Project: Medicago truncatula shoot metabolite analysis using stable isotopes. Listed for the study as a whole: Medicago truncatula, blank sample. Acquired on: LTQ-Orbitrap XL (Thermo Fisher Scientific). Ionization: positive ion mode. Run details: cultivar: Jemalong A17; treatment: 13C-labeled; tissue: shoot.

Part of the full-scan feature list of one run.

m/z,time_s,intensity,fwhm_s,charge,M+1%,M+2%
167.013,307,3.1e5,17,1,6,-
158.003,307,1.8e5,17,-,-,-
153.133,309,3.8e5,6,-,-,-
152.130,309,2.8e5,6,-,-,-
138.114,309,2.1e5,6,-,-,-
186.956,309,1.3e5,17,-,-,-
110.009,311,4.4e5,15,1,3,15
147.113,311,4.3e5,6,1,18,22
103.050,311,2.3e5,16,-,-,-
119.107,311,1.6e5,16,1,5,-
115.050,311,1.3e5,14,1,14,23
136.146,313,4.5e5,9,-,-,-
163.133,313,4.1e5,16,1,9,-
125.986,313,4.0e5,16,1,3,-
391.285,313,3.9e5,19,1,24,3
135.143,313,3.5e5,9,-,-,-
195.088,313,3.5e5,17,1,8,-
137.111,313,2.8e5,13,-,-,-
134.139,313,2.4e5,9,-,-,-
132.004,313,1.2e5,17,-,-,-
128.019,313,1.2e5,15,1,13,17
156.014,313,1.2e5,13,1,14,15
151.126,315,3.6e5,12,-,-,-
208.191,315,2.2e5,16,1,10,-
113.133,315,2.0e5,16,-,-,-
150.123,315,1.7e5,11,-,-,-
171.149,316,2.5e5,19,1,9,-
102.055,316,1.9e5,26,-,-,-
185.115,320,2.1e5,14,-,-,-
310.913,321,2.5e5,11,-,-,-
158.964,321,2.3e5,9,-,-,-
226.952,321,2.2e5,8,-,-,-
378.901,321,1.8e5,9,-,-,-
530.850,321,1.6e5,11,-,-,-
394.875,323,4.7e5,15,-,-,-
201.089,323,3.5e5,31,-,-,-
546.824,323,3.4e5,9,-,-,-
462.862,323,2.6e5,11,-,-,-
698.773,323,1.8e5,9,-,-,-
614.811,323,1.6e5,9,-,-,-
478.836,324,6.0e5,16,1,7,21
174.938,324,5.9e5,21,-,-,-
562.798,324,5.8e5,19,1,9,26
630.786,324,3.6e5,9,-,-,-
714.747,324,3.0e5,16,-,-,-
782.735,324,2.0e5,9,-,-,-
866.696,324,2.0e5,9,-,-,-
950.658,324,1.6e5,15,-,-,-
884.668,324,1.5e5,16,-,-,-
934.684,324,1.3e5,8,-,-,-
850.722,324,1.3e5,8,-,-,-
646.760,326,5.9e5,18,-,-,-
798.709,326,3.4e5,16,1,16,-
496.809,326,3.3e5,18,-,-,-
882.670,326,3.1e5,16,-,-,-
648.757,326,1.9e5,16,-,-,-
1034.619,326,1.4e5,15,-,-,-
131.126,326,1.3e5,15,-,-,-
119.120,327,1.7e5,13,-,-,-
568.755,327,1.6e5,6,-,-,-
364.792,329,5.7e5,6,-,-,-
212.843,329,5.6e5,7,-,-,-
280.830,329,4.0e5,6,-,-,-
432.779,329,3.8e5,6,-,-,-
516.741,329,3.8e5,6,-,-,-
196.869,329,3.7e5,6,-,-,-
348.818,329,3.7e5,6,-,-,-
448.753,329,3.6e5,7,-,-,-
153.111,329,3.4e5,17,1,13,-
296.804,329,3.2e5,7,-,-,-
600.702,329,3.1e5,7,-,-,-
532.715,329,2.8e5,7,-,-,-
500.767,329,2.8e5,6,-,-,-
584.728,329,2.7e5,6,-,-,-
380.766,329,2.6e5,7,-,-,-
264.856,329,2.5e5,6,-,-,-
684.664,329,2.5e5,7,-,-,-
668.690,329,2.3e5,7,-,-,-
416.805,329,2.1e5,6,-,-,-
616.676,329,2.0e5,7,-,-,-
768.625,329,1.7e5,7,-,-,-
752.651,329,1.7e5,7,-,-,-
332.844,329,1.6e5,6,-,-,-
836.613,329,1.6e5,7,-,-,-
736.677,329,1.5e5,6,-,-,-
820.639,329,1.4e5,7,-,-,-
602.700,329,1.4e5,7,-,-,-
518.739,329,1.4e5,6,-,-,-
904.601,329,1.4e5,7,-,-,-
366.790,329,1.4e5,7,-,-,-
652.716,329,1.3e5,7,-,-,-
464.727,329,1.3e5,6,-,-,-
118.116,329,1.3e5,12,-,-,-
686.662,329,1.3e5,7,-,-,-
261.251,329,1.2e5,15,-,-,-
700.638,329,1.2e5,6,-,-,-
114.103,330,5.9e5,12,1,14,12
174.102,330,3.0e5,13,-,-,-
173.099,330,2.7e5,12,-,-,-
132.126,330,2.4e5,13,1,14,-
321.034,330,1.9e5,12,-,-,-
172.095,330,1.6e5,13,-,-,-
920.575,330,1.4e5,7,-,-,-
800.707,330,1.3e5,19,-,-,-
337.008,330,1.2e5,13,-,-,-
412.847,332,2.1e5,19,-,-,-
968.630,332,1.4e5,15,-,-,-
814.683,333,5.6e5,16,1,15,49
730.721,333,5.1e5,18,1,12,42
966.632,333,2.6e5,18,-,-,-
1050.594,333,2.2e5,15,-,-,-
823.669,333,1.3e5,7,-,-,-
822.670,333,1.3e5,7,-,-,-
898.644,335,4.3e5,16,1,25,60
982.606,335,3.6e5,15,1,28,61
1066.567,335,2.4e5,10,-,-,-
108.949,335,1.8e5,22,-,-,-
1068.566,335,1.8e5,10,-,-,-
754.682,335,1.7e5,10,-,-,-
755.681,335,1.7e5,9,1,59,-
796.663,335,1.5e5,9,-,-,-
864.651,335,1.4e5,10,-,-,-
788.676,335,1.4e5,9,-,-,-
838.644,335,1.4e5,12,-,-,-
1052.592,335,1.4e5,15,-,-,-
957.598,335,1.3e5,10,1,71,-
789.675,335,1.3e5,7,-,-,-
872.638,335,1.2e5,9,-,-,-
714.700,335,1.2e5,6,-,-,-
781.688,335,1.2e5,9,-,-,-
914.618,336,5.8e5,12,1,25,70
998.580,336,4.9e5,10,1,29,74
429.241,336,3.0e5,28,1,23,-
1082.541,336,2.5e5,10,1,39,90
300.216,336,2.4e5,22,-,-,-
797.662,336,2.3e5,9,1,49,-
881.624,336,2.1e5,6,1,44,-
805.649,336,2.1e5,9,1,62,-
839.643,336,1.9e5,7,1,74,-
299.213,336,1.8e5,22,-,-,-
889.611,336,1.7e5,7,1,60,-
728.675,336,1.6e5,7,-,-,-
720.688,336,1.6e5,7,-,-,-
973.573,336,1.5e5,6,-,-,-
880.624,336,1.5e5,6,-,-,-
729.675,336,1.5e5,9,1,54,-
965.586,336,1.4e5,7,-,-,-
923.605,336,1.4e5,7,1,71,-
865.650,336,1.4e5,10,-,-,-
682.703,336,1.3e5,10,-,-,-
873.636,336,1.3e5,7,1,70,-
1168.501,336,1.2e5,9,-,-,-
713.700,336,1.2e5,9,-,-,-
362.832,336,1.2e5,13,-,-,-
862.605,338,6.8e5,9,1,22,71
930.592,338,6.6e5,10,1,31,69
946.566,338,4.1e5,9,1,25,86
1014.554,338,3.7e5,9,1,43,83
1030.528,338,2.6e5,9,-,-,-
1032.526,338,2.4e5,6,-,-,-
530.755,338,2.4e5,10,-,-,-
771.655,338,2.4e5,7,1,56,-
804.650,338,2.3e5,7,-,-,-
813.636,338,2.2e5,7,1,83,-
1098.515,338,2.2e5,9,1,28,84
721.687,338,2.0e5,9,-,-,-
855.617,338,1.9e5,9,1,74,-
821.623,338,1.7e5,6,1,50,-
770.656,338,1.7e5,7,-,-,-
737.661,338,1.6e5,6,-,-,-
782.639,338,1.5e5,9,-,-,-
446.793,338,1.5e5,12,-,-,-
866.600,338,1.4e5,7,-,-,-
736.662,338,1.4e5,6,-,-,-
687.693,338,1.3e5,9,-,-,-
896.598,338,1.3e5,6,-,-,-
939.578,338,1.3e5,6,-,-,-
812.637,338,1.2e5,6,-,-,-
888.612,338,1.2e5,7,-,-,-
686.694,338,1.2e5,12,-,-,-
850.626,338,1.2e5,10,-,-,-
854.618,338,1.2e5,6,-,-,-
144.024,339,6.6e5,9,-,-,-
710.655,339,5.9e5,7,-,-,-
208.050,339,5.5e5,10,-,-,-
628.692,339,4.9e5,9,-,-,-
794.617,339,4.2e5,7,-,-,-
143.021,339,4.0e5,9,-,-,-
294.844,339,3.5e5,10,-,-,-
712.653,339,3.3e5,7,-,-,-
796.615,339,2.6e5,7,-,-,-
546.729,339,2.4e5,9,-,-,-
206.044,339,2.3e5,9,-,-,-
878.579,339,2.3e5,7,-,-,-
462.767,339,2.1e5,7,-,-,-
962.540,339,1.7e5,6,-,-,-
880.576,339,1.7e5,7,-,-,-
142.018,339,1.4e5,7,-,-,-
140.011,339,1.4e5,9,-,-,-
698.677,339,1.4e5,10,-,-,-
